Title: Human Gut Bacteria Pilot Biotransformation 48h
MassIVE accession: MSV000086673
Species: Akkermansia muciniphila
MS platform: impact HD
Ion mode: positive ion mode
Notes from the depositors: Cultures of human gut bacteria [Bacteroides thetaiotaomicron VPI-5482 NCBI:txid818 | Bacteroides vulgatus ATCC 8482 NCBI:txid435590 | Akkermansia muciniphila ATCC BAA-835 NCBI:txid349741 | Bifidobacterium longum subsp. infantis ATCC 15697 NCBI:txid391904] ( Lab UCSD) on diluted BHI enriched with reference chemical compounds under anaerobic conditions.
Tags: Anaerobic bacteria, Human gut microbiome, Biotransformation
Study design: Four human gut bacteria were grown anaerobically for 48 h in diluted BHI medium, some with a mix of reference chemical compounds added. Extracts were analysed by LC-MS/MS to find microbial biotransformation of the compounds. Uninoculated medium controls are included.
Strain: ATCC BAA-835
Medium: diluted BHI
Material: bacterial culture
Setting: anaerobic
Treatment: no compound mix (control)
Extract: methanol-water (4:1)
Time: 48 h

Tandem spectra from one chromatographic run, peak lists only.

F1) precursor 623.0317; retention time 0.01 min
289.945(0.07)
331.954(0.12)
351.961(0.06)
353.957(0.04)
393.971(0.19)
395.967(0.05)
413.977(0.14)
415.973(0.16)
455.987(0.17)
457.983(0.06)
475.994(0.23)
477.990(0.35)
540.007(1.00)
541.010(0.09)
558.017(0.31)
623.032(1.00)

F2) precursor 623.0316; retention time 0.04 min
289.942(0.05)
291.940(0.04)
329.959(0.04)
331.954(0.10)
333.949(0.04)
351.962(0.07)
353.958(0.04)
393.971(0.20)
413.978(0.16)
415.973(0.13)
455.989(0.18)
457.983(0.05)
475.994(0.22)
477.990(0.38)
478.989(0.04)
540.006(0.98)
541.006(0.10)
558.017(0.33)
623.032(1.00)

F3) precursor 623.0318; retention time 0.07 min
125.992(0.04)
289.945(0.06)
331.954(0.09)
351.961(0.09)
353.957(0.05)
393.971(0.20)
413.978(0.13)
415.973(0.15)
455.988(0.20)
457.987(0.07)
475.993(0.23)
477.989(0.40)
540.006(1.00)
541.009(0.09)
558.017(0.36)
623.031(0.98)

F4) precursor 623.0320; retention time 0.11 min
289.944(0.05)
329.958(0.04)
331.955(0.10)
333.951(0.04)
351.961(0.08)
353.956(0.06)
393.971(0.20)
395.968(0.04)
413.979(0.14)
415.973(0.15)
455.988(0.16)
457.984(0.05)
475.994(0.21)
477.990(0.36)
540.007(1.00)
541.010(0.10)
558.018(0.34)
559.018(0.04)
623.033(0.97)

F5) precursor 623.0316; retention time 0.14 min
289.944(0.06)
291.939(0.04)
331.954(0.09)
351.962(0.08)
353.957(0.04)
393.971(0.18)
413.978(0.12)
415.972(0.13)
455.987(0.18)
457.984(0.05)
475.996(0.20)
477.990(0.34)
540.006(0.92)
541.010(0.11)
558.017(0.33)
559.019(0.04)
623.032(1.00)

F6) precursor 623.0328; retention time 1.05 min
287.947(0.04)
289.945(0.05)
331.955(0.09)
333.949(0.04)
351.962(0.08)
353.956(0.04)
393.972(0.19)
395.969(0.04)
413.978(0.12)
415.972(0.14)
455.988(0.18)
457.983(0.05)
475.994(0.26)
477.991(0.37)
478.987(0.05)
540.007(0.93)
541.010(0.11)
558.017(0.34)
623.032(1.00)

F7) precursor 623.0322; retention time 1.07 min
289.944(0.04)
331.955(0.09)
351.962(0.09)
353.958(0.04)
373.965(0.04)
393.971(0.22)
395.966(0.04)
413.977(0.14)
415.972(0.10)
455.987(0.17)
470.228(0.04)
475.994(0.19)
477.990(0.36)
540.006(0.96)
541.011(0.10)
558.017(0.34)
559.016(0.04)
623.032(1.00)

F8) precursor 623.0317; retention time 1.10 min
269.938(0.04)
289.945(0.06)
291.940(0.04)
331.954(0.09)
351.960(0.08)
353.955(0.04)
393.972(0.18)
413.976(0.14)
415.974(0.13)
455.987(0.15)
457.986(0.05)
470.224(0.04)
475.995(0.20)
477.989(0.32)
540.007(0.97)
541.010(0.09)
558.017(0.38)
623.032(1.00)

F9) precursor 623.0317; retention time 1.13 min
289.943(0.07)
290.927(0.04)
331.955(0.09)
351.960(0.07)
353.955(0.05)
393.970(0.18)
413.979(0.11)
415.973(0.14)
455.988(0.17)
457.984(0.06)
475.994(0.20)
477.988(0.36)
478.988(0.04)
540.006(0.88)
541.008(0.09)
558.018(0.33)
623.032(1.00)

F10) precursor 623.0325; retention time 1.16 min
289.944(0.05)
291.939(0.04)
329.960(0.05)
331.954(0.08)
351.961(0.07)
393.970(0.19)
413.978(0.12)
415.972(0.14)
455.987(0.16)
457.984(0.06)
475.993(0.20)
477.989(0.35)
540.006(0.92)
541.008(0.11)
558.017(0.34)
623.033(1.00)

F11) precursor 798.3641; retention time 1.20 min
155.082(0.12)
187.109(0.08)
244.131(0.07)
268.132(0.09)
284.122(0.07)
327.131(0.10)
345.138(0.08)
357.176(0.11)
424.182(0.12)
426.201(0.06)
442.194(0.19)
443.201(0.07)
454.231(1.00)
455.233(0.22)
511.251(0.22)
512.254(0.08)
555.243(0.08)
594.252(0.06)
612.266(0.26)
613.267(0.07)
780.352(0.09)
798.363(0.78)

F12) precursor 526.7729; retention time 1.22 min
70.066(0.16)
110.072(0.20)
129.105(0.08)
155.082(0.21)
187.074(0.08)
187.110(0.14)
201.087(0.08)
203.104(1.00)
204.106(0.10)
223.156(0.27)
240.133(0.12)
244.130(0.09)
251.151(0.17)
284.125(0.30)
341.218(0.11)
355.161(0.09)
361.198(0.15)
373.173(0.96)
374.176(0.12)
376.193(0.09)
411.732(0.09)
424.720(0.10)

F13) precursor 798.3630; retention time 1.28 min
127.087(0.06)
155.083(0.13)
187.108(0.08)
244.130(0.08)
268.131(0.10)
325.148(0.06)
327.130(0.09)
345.136(0.07)
357.179(0.15)
424.182(0.08)
442.194(0.14)
454.231(1.00)
455.238(0.26)
456.236(0.06)
511.252(0.34)
512.256(0.10)
555.245(0.08)
612.289(0.20)
613.306(0.06)
780.354(0.08)
796.385(0.06)
798.364(0.86)

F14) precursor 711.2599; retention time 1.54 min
70.067(0.10)
139.089(0.09)
155.081(0.09)
167.083(0.24)
183.077(0.09)
199.108(0.08)
227.104(0.27)
296.126(0.46)
297.126(0.08)
321.155(0.19)
344.184(0.49)
345.189(0.10)
349.151(0.19)
368.085(0.09)
413.202(1.00)
414.204(0.16)
450.192(0.09)
478.195(0.15)
543.241(0.33)
594.181(0.11)
595.274(0.17)
613.281(0.27)

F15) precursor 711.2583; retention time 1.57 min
139.087(0.10)
167.080(0.31)
199.108(0.16)
227.103(0.20)
296.126(0.67)
297.130(0.19)
321.156(0.30)
322.161(0.10)
326.171(0.12)
342.166(0.09)
344.182(0.62)
345.188(0.11)
349.151(0.21)
413.203(1.00)
414.206(0.32)
478.195(0.30)
484.238(0.10)
543.239(0.21)
595.272(0.33)
613.282(0.22)
614.289(0.13)
711.260(0.11)

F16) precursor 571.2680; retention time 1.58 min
70.067(0.09)
112.087(0.04)
127.085(0.08)
129.105(0.10)
155.083(0.11)
158.092(0.10)
167.081(0.08)
171.077(0.10)
175.120(0.11)
187.107(0.04)
197.129(0.05)
203.105(0.04)
212.143(0.06)
243.084(0.05)
244.132(0.10)
255.146(0.24)
256.158(0.05)
269.147(0.04)
312.167(0.22)
313.175(0.04)
373.211(0.06)
571.265(1.00)

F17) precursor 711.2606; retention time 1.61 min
139.086(0.34)
167.083(0.30)
199.111(0.15)
227.102(0.38)
229.118(0.10)
268.130(0.12)
296.124(0.63)
321.157(0.43)
326.170(0.15)
344.182(0.46)
349.151(0.34)
413.205(1.00)
414.207(0.18)
478.194(0.27)
479.201(0.13)
496.210(0.15)
511.181(0.10)
543.244(0.23)
595.268(0.34)
613.276(0.26)
614.285(0.11)
622.034(0.11)

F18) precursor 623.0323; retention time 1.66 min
289.944(0.05)
329.959(0.04)
331.954(0.12)
351.962(0.08)
393.972(0.20)
413.976(0.11)
415.973(0.17)
455.989(0.17)
457.984(0.05)
475.994(0.20)
477.989(0.38)
540.006(0.98)
541.011(0.11)
558.017(0.37)
559.023(0.04)
623.033(1.00)

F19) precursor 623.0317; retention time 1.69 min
289.945(0.07)
291.943(0.04)
331.953(0.10)
351.961(0.07)
353.957(0.05)
393.972(0.16)
413.977(0.11)
415.972(0.12)
455.988(0.15)
457.983(0.04)
475.995(0.20)
477.990(0.35)
478.989(0.04)
540.006(0.91)
541.008(0.10)
558.017(0.31)
623.032(1.00)

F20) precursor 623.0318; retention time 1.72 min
289.944(0.05)
331.954(0.11)
333.951(0.05)
351.961(0.09)
353.956(0.04)
393.971(0.18)
395.970(0.05)
413.978(0.14)
415.975(0.11)
455.989(0.17)
457.984(0.06)
475.993(0.22)
477.991(0.38)
540.007(0.97)
541.007(0.09)
558.018(0.31)
623.033(1.00)

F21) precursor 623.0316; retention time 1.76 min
289.943(0.05)
331.954(0.09)
351.959(0.05)
353.956(0.04)
393.972(0.19)
413.980(0.12)
415.971(0.12)
455.988(0.18)
457.986(0.07)
475.994(0.23)
477.990(0.37)
540.006(0.90)
541.009(0.10)
558.019(0.33)
623.033(1.00)

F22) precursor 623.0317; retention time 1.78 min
289.943(0.06)
331.955(0.09)
351.960(0.07)
393.971(0.17)
413.978(0.11)
415.972(0.12)
455.988(0.17)
457.984(0.06)
475.994(0.17)
477.990(0.34)
478.992(0.05)
540.005(0.90)
541.010(0.10)
558.015(0.37)
623.031(1.00)

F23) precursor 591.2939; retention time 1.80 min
70.066(0.12)
110.073(0.25)
138.057(0.13)
155.083(0.15)
171.079(0.18)
185.092(0.24)
187.110(0.16)
219.081(0.14)
223.157(0.43)
235.093(0.18)
251.154(0.25)
260.129(0.11)
302.171(0.47)
332.147(1.00)
333.149(0.16)
348.122(0.10)
361.202(0.16)
379.204(0.13)
411.730(0.12)
424.717(0.18)
530.244(0.10)
591.299(0.34)

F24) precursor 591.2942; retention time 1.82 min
110.072(0.17)
157.098(0.10)
185.092(0.20)
187.109(0.12)
219.080(0.08)
223.157(0.41)
235.094(0.20)
251.151(0.27)
260.125(0.11)
302.172(0.57)
303.178(0.13)
314.138(0.08)
332.146(1.00)
333.151(0.11)
343.164(0.08)
361.192(0.15)
379.209(0.12)
411.732(0.10)
424.720(0.29)
460.260(0.10)
501.237(0.08)
591.293(0.29)

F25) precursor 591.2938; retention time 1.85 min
70.067(0.11)
110.073(0.12)
157.097(0.14)
171.077(0.10)
185.093(0.17)
223.157(0.32)
235.091(0.21)
251.151(0.18)
260.126(0.11)
302.173(0.34)
332.146(1.00)
333.148(0.16)
361.197(0.15)
376.192(0.08)
379.207(0.12)
411.729(0.10)
424.716(0.29)
460.248(0.09)
472.240(0.07)
501.232(0.09)
538.252(0.09)
591.294(0.22)

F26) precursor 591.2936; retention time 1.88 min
70.068(0.08)
110.072(0.21)
148.060(0.08)
157.098(0.10)
185.093(0.19)
187.109(0.07)
223.156(0.43)
235.093(0.30)
251.150(0.26)
260.127(0.12)
302.171(0.21)
314.136(0.08)
332.146(1.00)
333.150(0.13)
361.198(0.16)
376.193(0.11)
376.694(0.08)
411.727(0.12)
424.717(0.16)
425.222(0.11)
425.727(0.11)
591.294(0.32)

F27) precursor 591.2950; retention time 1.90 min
70.066(0.09)
110.072(0.28)
157.099(0.12)
185.093(0.18)
223.157(0.46)
235.095(0.25)
251.152(0.27)
302.170(0.20)
332.147(1.00)
333.148(0.17)
361.197(0.16)
376.192(0.11)
379.213(0.12)
411.729(0.17)
412.230(0.10)
424.719(0.27)
425.220(0.16)
425.727(0.12)
460.252(0.08)
474.251(0.10)
501.234(0.07)
591.296(0.28)

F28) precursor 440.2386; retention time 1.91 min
70.067(0.18)
86.098(0.11)
110.073(0.25)
116.072(0.18)
127.087(0.73)
129.105(0.10)
143.081(0.13)
155.082(1.00)
156.082(0.09)
169.134(0.25)
171.077(0.22)
183.150(0.20)
235.119(0.11)
244.131(0.21)
250.157(0.11)
255.143(0.18)
266.115(0.33)
268.170(0.10)
272.167(0.11)
337.189(0.23)
416.227(0.14)
425.213(0.14)

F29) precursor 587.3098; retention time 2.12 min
70.067(0.07)
84.082(0.10)
110.073(0.09)
127.087(0.12)
129.103(0.14)
155.083(0.15)
187.108(0.08)
217.119(1.00)
218.122(0.10)
223.153(0.09)
244.130(0.12)
251.153(0.05)
316.152(0.05)
332.146(0.15)
414.200(0.15)
415.202(0.05)
424.720(0.06)
438.234(0.06)
465.259(0.05)
584.306(0.08)
585.311(0.07)
587.309(0.21)

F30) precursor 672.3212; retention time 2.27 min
70.067(0.26)
129.101(0.33)
156.084(0.17)
171.076(0.24)
185.094(0.28)
187.109(0.27)
203.104(0.32)
215.140(0.38)
217.118(0.33)
227.112(0.16)
242.115(0.20)
244.129(0.28)
260.127(0.17)
332.147(1.00)
342.164(0.19)
373.173(0.41)
630.303(0.26)
634.291(0.18)
652.295(0.38)
669.353(0.39)
670.323(0.35)
672.327(0.47)

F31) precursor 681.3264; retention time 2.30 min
70.067(0.09)
155.081(0.13)
171.076(0.11)
187.109(0.32)
214.132(0.14)
215.140(1.00)
216.144(0.21)
244.130(0.16)
268.129(0.13)
332.148(0.11)
357.178(0.18)
373.210(0.08)
454.233(0.37)
454.718(0.12)
455.222(0.27)
456.211(0.10)
503.245(0.08)
511.252(0.17)
513.239(0.08)
641.300(0.13)
642.300(0.08)
681.331(0.24)

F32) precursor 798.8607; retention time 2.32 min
143.118(0.26)
145.050(0.10)
171.077(0.15)
171.113(0.15)
215.139(0.11)
244.131(0.14)
272.125(0.41)
385.245(0.11)
414.236(0.10)
442.231(0.20)
445.243(0.11)
542.753(0.14)
551.756(1.00)
552.258(0.52)
552.761(0.19)
632.784(0.31)
633.284(0.26)
633.786(0.12)
713.809(0.30)
714.309(0.21)
796.392(0.11)
798.861(0.12)

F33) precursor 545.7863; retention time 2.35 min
70.066(0.19)
86.097(0.05)
127.087(0.41)
129.102(0.06)
155.083(0.51)
156.086(0.07)
169.136(0.06)
171.075(0.06)
203.104(1.00)
204.106(0.13)
242.115(0.21)
260.125(0.74)
261.127(0.11)
311.182(0.09)
318.167(0.06)
366.695(0.20)
367.196(0.13)
368.204(0.06)
402.231(0.07)
456.247(0.07)
465.257(0.06)
545.786(0.13)

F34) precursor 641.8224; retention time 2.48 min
70.067(0.08)
86.098(0.07)
110.072(0.07)
129.102(0.07)
155.083(0.07)
217.120(0.54)
244.130(0.09)
269.107(0.23)
314.172(1.00)
315.175(0.17)
363.180(0.16)
380.175(0.17)
380.676(0.07)
391.173(0.06)
397.165(0.16)
416.216(0.06)
428.701(0.07)
471.243(0.07)
485.240(0.09)
485.738(0.07)
573.314(0.08)
641.823(0.09)

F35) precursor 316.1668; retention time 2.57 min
70.067(0.18)
104.054(0.04)
112.088(0.09)
115.088(0.02)
120.082(0.02)
129.103(0.05)
140.083(0.03)
141.104(0.04)
155.118(0.02)
157.109(0.04)
183.125(0.13)
185.093(0.02)
195.078(0.05)
200.152(0.21)
201.154(0.02)
213.088(0.16)
227.115(0.09)
229.156(0.07)
255.111(0.10)
272.137(1.00)
273.140(0.12)
298.153(0.03)

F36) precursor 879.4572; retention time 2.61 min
127.087(0.04)
155.082(0.09)
183.150(0.04)
187.108(0.04)
256.130(0.04)
268.131(0.06)
325.151(0.06)
341.219(0.05)
357.178(0.15)
426.235(0.04)
454.231(1.00)
455.234(0.21)
456.238(0.04)
495.292(0.04)
505.277(0.05)
511.252(0.56)
512.255(0.14)
523.288(0.13)
693.358(0.08)
721.388(0.14)
722.391(0.05)
879.458(0.99)

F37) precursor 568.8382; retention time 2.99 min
70.066(0.07)
86.098(0.03)
129.103(0.07)
133.062(0.06)
198.126(0.03)
213.088(0.14)
226.120(0.17)
230.115(1.00)
231.117(0.12)
243.139(0.02)
329.183(0.03)
339.204(0.12)
340.204(0.03)
440.252(0.03)
468.247(0.21)
469.247(0.06)
553.335(0.03)
567.316(0.02)

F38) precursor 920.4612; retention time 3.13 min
169.133(0.15)
197.130(0.24)
227.104(0.12)
245.121(0.19)
249.125(0.13)
279.136(0.19)
342.184(0.12)
344.183(0.98)
345.187(0.17)
441.251(0.14)
455.267(0.21)
493.246(0.18)
523.256(0.16)
554.335(0.23)
583.323(0.38)
588.305(0.61)
589.306(0.22)
654.400(0.13)
682.395(1.00)
827.427(0.38)
836.422(0.14)
866.427(0.13)

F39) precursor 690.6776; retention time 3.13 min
120.081(0.24)
199.110(0.22)
229.156(1.00)
233.094(0.19)
235.109(0.21)
263.104(0.38)
281.115(0.18)
299.209(0.19)
323.172(0.17)
331.164(0.30)
364.189(0.85)
365.192(0.18)
380.165(0.38)
410.172(0.56)
428.215(0.83)
429.217(0.20)
608.308(0.70)
609.311(0.20)
638.319(0.88)
639.323(0.32)
656.329(0.25)
674.341(0.31)

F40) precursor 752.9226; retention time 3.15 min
215.140(0.81)
216.143(0.13)
217.135(0.12)
226.119(0.13)
227.103(0.16)
245.129(0.14)
268.167(0.10)
316.188(0.13)
340.163(0.23)
344.183(1.00)
425.251(0.09)
453.246(0.30)
491.251(0.08)
537.303(0.08)
540.278(0.10)
588.303(0.51)
635.351(0.13)
636.344(0.09)
638.351(0.22)
639.355(0.08)
653.361(0.35)
654.366(0.14)

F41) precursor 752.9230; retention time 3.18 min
215.140(1.00)
216.143(0.12)
226.120(0.15)
229.157(0.06)
316.188(0.14)
340.163(0.30)
341.165(0.06)
344.183(0.23)
425.252(0.09)
453.247(0.34)
454.250(0.09)
522.268(0.07)
537.303(0.08)
540.280(0.11)
588.303(0.13)
625.368(0.07)
635.352(0.15)
636.344(0.11)
638.351(0.24)
639.356(0.08)
653.362(0.36)
654.365(0.15)

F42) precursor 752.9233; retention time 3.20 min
173.129(0.06)
215.140(1.00)
216.143(0.13)
226.120(0.17)
316.188(0.15)
340.163(0.30)
344.183(0.21)
409.244(0.07)
425.252(0.10)
453.247(0.31)
454.249(0.08)
522.268(0.08)
537.301(0.08)
540.278(0.10)
588.304(0.10)
620.338(0.07)
635.352(0.13)
636.344(0.10)
638.353(0.22)
639.353(0.08)
653.361(0.32)
654.364(0.13)

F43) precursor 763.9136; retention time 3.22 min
70.067(0.07)
173.131(0.06)
212.104(0.28)
213.125(0.07)
215.139(0.32)
226.119(0.08)
229.156(1.00)
230.115(0.07)
230.159(0.09)
244.130(0.11)
310.216(0.06)
340.163(0.10)
343.194(0.06)
357.213(0.11)
425.250(0.07)
440.251(0.34)
453.248(0.09)
534.217(0.13)
553.336(0.08)
653.369(0.07)
663.850(0.07)
664.360(0.07)

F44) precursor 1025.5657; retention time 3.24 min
199.146(0.03)
245.115(0.06)
342.182(0.09)
355.162(0.04)
373.173(0.06)
455.266(0.11)
456.268(0.03)
472.293(0.03)
486.269(0.04)
555.330(0.03)
583.324(0.35)
584.328(0.10)
653.401(0.09)
654.406(0.04)
682.393(0.04)
781.461(0.40)
782.464(0.17)
783.466(0.05)
827.430(1.00)
828.433(0.42)
829.436(0.12)
1025.567(0.44)

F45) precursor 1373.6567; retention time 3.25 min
212.104(0.15)
229.156(0.32)
440.251(0.90)
441.252(0.16)
534.218(0.15)
553.333(0.13)
601.259(0.06)
619.279(0.06)
647.306(0.11)
755.397(0.08)
821.327(0.22)
822.335(0.07)
906.423(0.10)
916.405(0.20)
917.407(0.07)
934.414(1.00)
935.419(0.42)
936.421(0.16)
1086.545(0.07)
1145.514(0.09)
1146.525(0.07)
1373.657(0.68)

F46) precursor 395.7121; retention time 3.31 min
70.067(0.76)
86.098(0.25)
120.082(0.45)
127.087(0.25)
136.076(1.00)
155.082(0.49)
217.135(0.85)
218.138(0.14)
229.157(0.70)
230.157(0.17)
233.130(0.58)
234.134(0.11)
237.135(0.20)
245.130(0.67)
246.130(0.11)
261.125(0.57)
262.128(0.25)
290.149(0.11)
302.154(0.20)
318.143(0.21)
371.209(0.11)
390.178(0.12)

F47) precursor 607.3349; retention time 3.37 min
70.066(0.10)
133.061(0.05)
136.076(0.13)
155.083(0.05)
183.151(0.10)
185.166(0.09)
211.146(0.04)
213.089(0.11)
213.162(0.12)
217.133(0.08)
229.156(0.08)
230.114(1.00)
231.117(0.14)
245.132(0.08)
252.135(0.07)
337.225(0.21)
338.231(0.05)
365.219(0.16)
376.226(0.07)
399.204(0.07)
581.344(0.05)
594.324(0.06)

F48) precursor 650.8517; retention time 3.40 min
70.067(0.05)
136.076(0.06)
155.082(0.04)
173.129(0.17)
183.151(0.06)
201.124(0.30)
213.089(0.07)
229.155(0.06)
230.115(1.00)
231.116(0.12)
244.130(0.06)
245.130(0.06)
252.135(0.05)
300.192(0.22)
301.196(0.04)
337.225(0.26)
338.225(0.05)
365.220(0.20)
366.218(0.05)
463.256(0.04)
594.324(0.14)
609.341(0.11)

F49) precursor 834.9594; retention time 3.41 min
136.077(0.36)
169.134(0.17)
181.099(0.19)
197.130(0.24)
229.155(1.00)
230.115(0.45)
244.131(0.16)
245.115(0.20)
263.139(0.16)
292.130(0.76)
293.134(0.17)
326.209(0.18)
341.183(0.16)
421.172(0.85)
422.179(0.30)
428.220(0.18)
440.251(0.16)
473.272(0.21)
617.293(0.16)
624.875(0.28)
625.378(0.29)
834.959(0.26)

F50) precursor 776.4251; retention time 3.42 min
197.130(0.05)
230.115(0.17)
245.114(1.00)
246.117(0.11)
296.199(0.10)
331.163(0.13)
342.182(0.07)
355.161(0.06)
395.264(0.06)
397.244(0.05)
455.265(0.08)
496.315(0.05)
527.285(0.05)
555.329(0.05)
583.324(0.30)
584.329(0.10)
608.341(0.05)
626.352(0.09)
707.408(0.11)
708.408(0.05)
725.418(0.22)
726.421(0.11)

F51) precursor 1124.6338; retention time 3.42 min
342.182(0.09)
344.183(0.12)
454.230(0.05)
455.264(0.12)
456.271(0.04)
472.242(0.11)
472.293(0.05)
555.329(0.05)
583.324(0.40)
584.326(0.14)
585.329(0.05)
653.403(0.09)
682.394(0.06)
781.460(0.58)
782.462(0.22)
783.465(0.05)
827.427(0.06)
926.497(1.00)
927.501(0.54)
928.500(0.17)
929.501(0.04)
1124.635(0.51)

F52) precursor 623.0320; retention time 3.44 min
169.134(0.04)
197.128(0.05)
229.156(0.10)
289.943(0.04)
331.956(0.09)
351.961(0.08)
353.955(0.04)
393.971(0.19)
413.977(0.12)
415.974(0.15)
455.987(0.15)
457.985(0.06)
475.994(0.20)
477.990(0.34)
540.007(0.91)
541.008(0.08)
558.017(0.37)
559.021(0.04)
623.031(1.00)

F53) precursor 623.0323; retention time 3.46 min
229.155(0.05)
289.943(0.05)
331.955(0.09)
351.961(0.06)
353.954(0.04)
393.971(0.17)
413.978(0.12)
415.973(0.14)
455.989(0.15)
457.986(0.06)
475.994(0.15)
477.990(0.36)
540.006(0.84)
541.012(0.11)
558.015(0.29)
623.031(1.00)

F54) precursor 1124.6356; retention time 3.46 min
212.138(0.04)
230.115(0.04)
342.182(0.08)
344.186(0.09)
455.266(0.12)
456.265(0.04)
472.243(0.09)
473.246(0.04)
555.326(0.05)
583.323(0.35)
584.330(0.13)
594.328(0.10)
653.407(0.08)
682.395(0.04)
781.459(0.49)
782.457(0.19)
783.468(0.05)
827.430(0.05)
926.497(1.00)
927.496(0.38)
928.503(0.15)
1124.633(0.45)

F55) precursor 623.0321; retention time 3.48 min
289.946(0.06)
331.954(0.10)
351.962(0.09)
393.972(0.20)
395.968(0.06)
413.977(0.15)
415.975(0.15)
455.988(0.20)
457.983(0.06)
475.993(0.22)
477.991(0.37)
540.006(0.91)
541.009(0.09)
558.016(0.37)
623.032(1.00)

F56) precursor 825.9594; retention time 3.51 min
197.129(0.06)
199.109(0.12)
227.104(0.26)
229.119(0.07)
230.115(0.20)
247.130(0.07)
296.199(0.16)
331.161(0.16)
344.183(1.00)
345.186(0.22)
395.268(0.14)
455.266(0.11)
527.284(0.07)
583.325(0.39)
584.329(0.14)
608.346(0.08)
626.351(0.18)
707.408(0.15)
708.407(0.09)
725.420(0.42)
726.421(0.21)
727.426(0.06)

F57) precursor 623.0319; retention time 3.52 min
289.943(0.05)
291.938(0.04)
331.953(0.09)
349.966(0.04)
351.962(0.08)
353.957(0.04)
393.971(0.16)
395.967(0.04)
413.976(0.14)
415.974(0.14)
455.988(0.16)
457.985(0.05)
475.993(0.20)
477.990(0.34)
478.988(0.05)
540.007(0.95)
541.009(0.11)
558.017(0.37)
623.032(1.00)

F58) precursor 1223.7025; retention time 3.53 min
245.115(0.08)
342.185(0.12)
344.184(0.15)
395.263(0.10)
455.261(0.09)
472.246(0.08)
583.324(0.45)
584.324(0.14)
682.393(0.10)
752.461(0.22)
753.473(0.07)
827.435(0.11)
828.435(0.09)
880.533(0.58)
881.536(0.22)
882.532(0.10)
926.498(1.00)
927.501(0.50)
928.503(0.16)
1025.559(0.07)
1221.698(0.07)
1223.700(0.43)

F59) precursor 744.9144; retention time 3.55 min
70.066(0.09)
169.135(0.65)
170.138(0.05)
197.129(0.16)
229.156(1.00)
230.158(0.14)
310.214(0.06)
338.136(0.44)
339.138(0.06)
409.209(0.46)
410.212(0.11)
437.204(0.61)
438.207(0.15)
439.205(0.04)
441.765(0.06)
550.287(0.13)
551.292(0.05)
607.306(0.08)
624.878(0.09)
625.383(0.05)
686.398(0.11)
711.393(0.04)

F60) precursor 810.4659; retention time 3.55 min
200.140(0.05)
228.135(0.04)
229.154(0.03)
263.140(0.25)
264.142(0.03)
308.200(0.02)
360.193(1.00)
361.197(0.24)
362.201(0.03)
409.246(0.02)
459.257(0.03)
537.303(0.03)
638.354(0.04)
639.354(0.02)

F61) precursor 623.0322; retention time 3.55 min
291.939(0.04)
331.955(0.10)
351.960(0.06)
353.957(0.04)
393.971(0.20)
413.976(0.13)
415.973(0.14)
455.989(0.16)
457.981(0.05)
475.994(0.16)
477.990(0.34)
478.991(0.04)
540.006(0.87)
541.007(0.09)
558.016(0.31)
623.032(1.00)

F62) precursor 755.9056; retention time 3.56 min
70.067(0.06)
169.135(0.18)
197.128(0.09)
229.156(0.59)
230.117(0.05)
230.161(0.07)
245.118(0.05)
263.140(0.22)
264.139(0.07)
338.138(0.14)
360.192(0.95)
361.197(0.12)
383.223(0.06)
409.209(0.18)
437.204(0.26)
438.207(0.07)
550.286(0.13)
624.879(0.06)
686.397(0.05)
699.368(0.06)
751.433(0.05)
755.904(1.00)

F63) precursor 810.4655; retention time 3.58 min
126.056(0.02)
197.130(0.04)
200.141(0.04)
228.136(0.04)
229.155(0.02)
263.140(0.23)
264.142(0.04)
308.198(0.03)
360.193(1.00)
361.196(0.21)
362.199(0.03)
409.248(0.02)
459.262(0.04)
638.352(0.06)
